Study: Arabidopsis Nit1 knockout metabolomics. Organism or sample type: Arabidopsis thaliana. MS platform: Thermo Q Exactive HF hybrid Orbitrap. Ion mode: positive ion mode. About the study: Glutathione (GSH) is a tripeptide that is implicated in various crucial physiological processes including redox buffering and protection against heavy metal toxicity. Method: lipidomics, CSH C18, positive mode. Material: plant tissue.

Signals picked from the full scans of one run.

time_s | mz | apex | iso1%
499 | 858.7232 | 3.2e6 | 67
499 | 425.3782 | 1.6e6 | -
499 | 663.6076 | 1.2e6 | 33
499 | 882.7329 | 1.2e6 | 40
499 | 413.3207 | 1.0e6 | 30
499 | 350.2547 | 1.0e6 | -
499 | 134.3585 | 8.9e5 | -
499 | 595.4891 | 8.7e5 | -
499 | 712.4201 | 8.4e5 | -
499 | 557.5088 | 7.6e5 | -
499 | 159.1170 | 7.4e5 | -
499 | 134.1070 | 6.0e5 | -
499 | 694.7507 | 5.9e5 | -
499 | 831.5040 | 5.7e5 | -
499 | 287.2736 | 5.7e5 | -
499 | 134.3617 | 5.7e5 | -
499 | 444.3755 | 5.5e5 | -
499 | 215.1797 | 5.2e5 | -
499 | 571.5245 | 4.9e5 | -
499 | 492.4053 | 4.7e5 | -
499 | 315.3052 | 4.6e5 | -
499 | 335.2737 | 4.6e5 | -
499 | 190.1674 | 4.6e5 | -
499 | 246.2301 | 4.3e5 | -
499 | 529.4772 | 4.3e5 | -
499 | 838.6622 | 4.6e6 | -
499 | 391.3363 | 2.6e6 | 37
499 | 407.3676 | 2.2e6 | 32
499 | 545.5088 | 1.9e6 | -
499 | 463.4305 | 1.9e6 | -
499 | 863.6745 | 1.8e6 | 59
499 | 325.2894 | 1.7e6 | -
499 | 339.3052 | 1.5e6 | -
499 | 457.3835 | 1.3e6 | -
499 | 696.6176 | 1.2e6 | -
499 | 475.4306 | 1.0e6 | -
499 | 712.6405 | 1.0e6 | 29
499 | 147.1170 | 1.0e6 | -
499 | 693.8026 | 1.0e6 | -
499 | 491.4614 | 1.0e6 | -
499 | 740.6906 | 9.8e5 | -
499 | 673.5929 | 9.6e5 | -
499 | 716.3249 | 8.8e5 | -
499 | 393.3520 | 8.8e5 | -
499 | 423.3990 | 8.7e5 | -
499 | 435.3989 | 6.5e5 | -
499 | 128.0621 | 6.4e5 | -
500 | 341.3207 | 4.7e6 | 30
500 | 217.1953 | 4.5e6 | 18
500 | 327.3049 | 3.7e6 | 31
500 | 381.3519 | 3.6e6 | 34
500 | 177.1640 | 2.8e6 | 12
500 | 273.2580 | 2.2e6 | 18
500 | 749.6230 | 1.8e6 | 70
500 | 231.2110 | 1.7e6 | -
500 | 135.1169 | 1.6e6 | -
500 | 299.2737 | 1.1e6 | -
500 | 219.2111 | 1.1e6 | -
500 | 396.3706 | 1.0e6 | -
500 | 175.1484 | 8.5e5 | -
500 | 329.3211 | 7.8e5 | -
500 | 383.3680 | 5.5e5 | -
500 | 179.4151 | 5.1e6 | -
500 | 409.3834 | 4.9e6 | 28
500 | 477.4461 | 4.7e6 | 41
500 | 189.1640 | 3.8e6 | -
500 | 149.1327 | 3.7e6 | 9
500 | 203.1797 | 3.4e6 | 17
500 | 179.4203 | 3.3e6 | -
500 | 191.1796 | 3.2e6 | 11
500 | 259.2424 | 3.0e6 | 20
500 | 205.1954 | 2.9e6 | 13
500 | 531.4932 | 2.6e6 | 44
500 | 599.5554 | 2.6e6 | 45
500 | 163.1483 | 2.4e6 | -
500 | 395.3676 | 2.3e6 | -
500 | 285.2580 | 2.0e6 | 13
500 | 743.6825 | 2.0e6 | 49
500 | 245.2267 | 1.9e6 | -
500 | 271.2423 | 1.6e6 | -
500 | 353.3208 | 1.6e6 | -
500 | 257.2267 | 1.5e6 | -
500 | 489.4459 | 1.5e6 | 13
500 | 546.5126 | 1.4e6 | -
500 | 464.4338 | 1.3e6 | -
500 | 421.3833 | 1.3e6 | -
500 | 449.4147 | 1.3e6 | -
500 | 313.2892 | 1.3e6 | -
500 | 133.1013 | 1.2e6 | -
500 | 461.4147 | 1.2e6 | -
500 | 161.1326 | 1.1e6 | -
500 | 137.1326 | 1.1e6 | -
500 | 543.4940 | 1.0e6 | -
500 | 123.1170 | 9.3e5 | -
500 | 170.4054 | 8.7e5 | -
500 | 367.3365 | 8.2e5 | -
500 | 717.0087 | 8.0e5 | 33
500 | 145.1014 | 7.5e5 | -
500 | 131.0857 | 7.0e5 | -
500 | 229.1954 | 6.6e5 | -
500 | 450.4177 | 6.4e5 | -
500 | 585.5395 | 6.4e5 | -
500 | 170.4098 | 5.9e5 | -
500 | 180.4035 | 5.5e5 | -
500 | 121.1014 | 5.5e5 | -
500 | 587.5565 | 5.3e5 | -
500 | 769.4883 | 5.1e5 | -
500 | 717.7704 | 1.3e6 | -
500 | 355.3365 | 1.0e6 | -
501 | 724.6348 | 1.7e6 | -
501 | 261.2579 | 4.8e5 | -
501 | 573.5394 | 4.3e5 | -
502 | 850.6182 | 3.7e6 | 53
502 | 737.6003 | 2.9e6 | 57
502 | 779.5845 | 7.6e5 | 64
502 | 681.5632 | 6.9e5 | -
502 | 803.7107 | 7.4e5 | -
502 | 784.5494 | 6.2e5 | 50
502 | 771.6051 | 5.1e5 | -
503 | 163.1330 | 1.8e6 | -
503 | 304.2134 | 5.4e5 | -
503 | 713.5289 | 6.8e5 | -
504 | 214.1020 | 1.0e6 | -
504 | 129.1024 | 5.6e5 | -
504 | 868.0364 | 7.7e5 | 54
504 | 279.1520 | 7.3e5 | -
504 | 304.2101 | 5.5e5 | -
505 | 1031.2901 | 3.2e6 | 91
505 | 245.0654 | 2.5e6 | -
505 | 245.0734 | 1.4e6 | -
505 | 245.3235 | 1.4e6 | -
505 | 245.8148 | 1.3e6 | 16
505 | 965.2552 | 1.1e6 | 80
505 | 698.5887 | 9.3e5 | 55
505 | 1050.3571 | 8.7e5 | -
505 | 245.8229 | 7.5e5 | -
505 | 245.3154 | 2.3e6 | -
505 | 245.5650 | 2.3e6 | 32
505 | 1007.2897 | 2.2e6 | 92
505 | 245.5730 | 1.3e6 | -
505 | 131.1625 | 2.2e6 | -
505 | 413.2667 | 2.0e6 | 24
505 | 209.0809 | 1.2e6 | -
505 | 1024.8033 | 1.1e6 | 78
505 | 1051.3568 | 1.1e6 | 85
505 | 831.5052 | 1.0e6 | 61
505 | 679.6180 | 6.8e5 | 64
506 | 697.6296 | 1.2e6 | 64
506 | 1029.7591 | 8.4e5 | 58
507 | 869.6649 | 1.5e6 | 54
507 | 719.6114 | 1.3e6 | 52
507 | 226.9516 | 5.9e5 | -
507 | 864.7073 | 3.1e6 | 60
507 | 941.6526 | 2.4e6 | 62
507 | 216.9230 | 5.3e5 | -
508 | 658.6141 | 5.9e5 | 55
508 | 902.5888 | 4.9e5 | 59
509 | 696.6877 | 1.4e6 | 60
509 | 216.1544 | 6.7e5 | -
509 | 951.7380 | 6.3e5 | 82
509 | 638.5879 | 5.5e5 | 46
509 | 216.1610 | 4.4e5 | -
510 | 660.6301 | 6.4e5 | 62
510 | 700.6615 | 4.7e5 | 65
511 | 795.6298 | 3.4e6 | 65
511 | 911.6533 | 1.1e6 | 61
511 | 918.7523 | 6.5e5 | -
511 | 960.8028 | 5.5e5 | 91
511 | 197.0811 | 4.7e5 | -
511 | 708.6878 | 4.5e5 | 48
512 | 817.6118 | 3.0e6 | 62
512 | 800.7290 | 8.2e5 | 57
512 | 917.7356 | 5.1e5 | -
512 | 666.5832 | 4.6e5 | -
512 | 163.1330 | 1.7e6 | -
513 | 240.2689 | 9.2e5 | 22
513 | 214.0709 | 4.3e5 | -
514 | 718.6870 | 1.9e6 | 47
514 | 836.7295 | 6.8e5 | 65
515 | 214.0803 | 1.7e6 | -
515 | 599.5045 | 1.8e6 | 35
515 | 597.4888 | 1.6e6 | 49
515 | 522.5616 | 1.5e6 | 45
516 | 766.6511 | 2.5e6 | 54
516 | 710.6459 | 2.5e6 | 47
516 | 748.6133 | 5.1e5 | -
517 | 715.6015 | 9.0e5 | 49
518 | 397.3836 | 1.3e6 | 32
518 | 626.5881 | 8.8e5 | 49
518 | 395.3678 | 6.7e5 | 30
518 | 747.6090 | 6.3e5 | -
518 | 160.0230 | 6.2e5 | -
519 | 851.6737 | 4.4e5 | 45
521 | 675.5900 | 1.1e6 | 44
521 | 712.6611 | 9.8e5 | 52
521 | 1041.2835 | 8.1e5 | 96
521 | 1040.2840 | 7.5e5 | -
521 | 1021.8001 | 4.5e5 | -
521 | 1016.8475 | 1.6e6 | 87
521 | 670.6359 | 1.2e6 | 46
